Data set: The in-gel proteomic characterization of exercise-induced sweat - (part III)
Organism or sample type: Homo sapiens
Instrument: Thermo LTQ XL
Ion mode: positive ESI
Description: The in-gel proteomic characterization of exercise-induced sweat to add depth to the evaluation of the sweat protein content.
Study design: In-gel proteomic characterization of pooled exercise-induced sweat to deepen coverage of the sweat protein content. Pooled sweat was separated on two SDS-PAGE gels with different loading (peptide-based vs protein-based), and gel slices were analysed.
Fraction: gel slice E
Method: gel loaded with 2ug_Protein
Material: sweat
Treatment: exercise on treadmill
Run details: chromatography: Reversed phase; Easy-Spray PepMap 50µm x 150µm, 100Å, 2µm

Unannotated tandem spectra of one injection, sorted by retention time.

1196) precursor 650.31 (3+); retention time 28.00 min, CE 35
- 487.95;138
- 492.42;360
- 580.45;143
- 581.12;999
- 603.32;154
- 632.74;195
- 638.58;302
- 641.21;153
- 703.07;548
- 761.52;218
- 771.33;455
- 797.15;471
- 846.53;161
- 861.69;365

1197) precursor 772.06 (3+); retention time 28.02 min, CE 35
- 508.02;974
- 601.44;280
- 632.95;165
- 642.02;288
- 651.01;775
- 750.17;120
- 754.32;163
- 1014.67;999
- 1015.72;286
- 1035.35;147
- 1084.78;209
- 1201.62;106
- 1300.63;443
- 1301.61;211

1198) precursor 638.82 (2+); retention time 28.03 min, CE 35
- 316.19;107
- 487.93;162
- 513.31;108
- 514.36;313
- 574.47;349
- 580.98;280
- 620.30;190
- 628.85;110
- 629.73;224
- 761.54;999
- 762.67;384
- 890.64;107
- 961.52;526
- 962.60;147

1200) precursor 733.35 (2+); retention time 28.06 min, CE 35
- 288.20;99
- 389.31;139
- 557.44;999
- 616.43;335
- 713.46;138
- 714.48;229
- 715.47;135
- 860.51;486
- 909.32;458
- 989.52;506
- 1077.63;113
- 1118.60;398
- 1178.60;128
- 1291.50;135

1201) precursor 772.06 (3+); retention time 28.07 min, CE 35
- 507.98;893
- 601.24;254
- 633.03;131
- 641.84;268
- 650.97;713
- 749.43;102
- 754.43;211
- 755.50;101
- 1014.56;999
- 1015.66;274
- 1084.80;218
- 1201.58;110
- 1300.69;476
- 1301.77;193

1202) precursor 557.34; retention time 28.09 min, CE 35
- 175.14;232
- 252.17;153
- 270.10;240
- 337.25;119
- 355.22;118
- 365.17;235
- 383.19;172
- 495.33;123
- 497.29;183
- 513.43;441
- 522.41;184
- 538.67;118
- 539.52;931
- 540.44;999

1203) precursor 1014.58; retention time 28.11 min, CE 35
- 424.16;156
- 535.20;158
- 553.34;171
- 571.27;264
- 642.41;179
- 652.40;409
- 670.37;743
- 751.53;569
- 769.51;959
- 850.42;349
- 868.60;606
- 978.53;157
- 982.13;154
- 996.42;999

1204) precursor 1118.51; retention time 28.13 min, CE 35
- 731.43;220
- 855.55;41
- 860.55;154
- 989.57;114
- 1100.54;999

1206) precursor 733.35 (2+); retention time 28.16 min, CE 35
- 389.31;132
- 557.39;999
- 606.25;117
- 616.35;405
- 713.41;136
- 714.43;273
- 715.44;197
- 860.51;491
- 909.34;444
- 989.47;518
- 1077.34;125
- 1118.64;380
- 1178.58;152
- 1291.64;148

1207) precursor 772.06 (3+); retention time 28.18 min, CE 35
- 507.95;338
- 632.93;113
- 650.98;284
- 656.37;128
- 737.33;249
- 741.19;158
- 749.63;418
- 750.39;335
- 753.64;410
- 754.52;999
- 755.52;594
- 762.72;147
- 1014.66;280
- 1300.61;144

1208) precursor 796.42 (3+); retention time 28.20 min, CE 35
- 430.28;291
- 609.69;343
- 668.21;286
- 766.41;197
- 767.05;774
- 767.72;867
- 779.41;373
- 855.56;999
- 856.59;399
- 944.35;248
- 954.61;321
- 979.58;301
- 980.31;486
- 1053.56;225

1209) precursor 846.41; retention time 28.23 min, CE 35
- 540.47;71
- 557.45;90
- 603.36;41
- 699.41;62
- 700.49;70
- 717.47;772
- 755.37;47
- 802.44;110
- 810.51;44
- 811.56;44
- 827.91;195
- 828.54;999
- 829.54;483
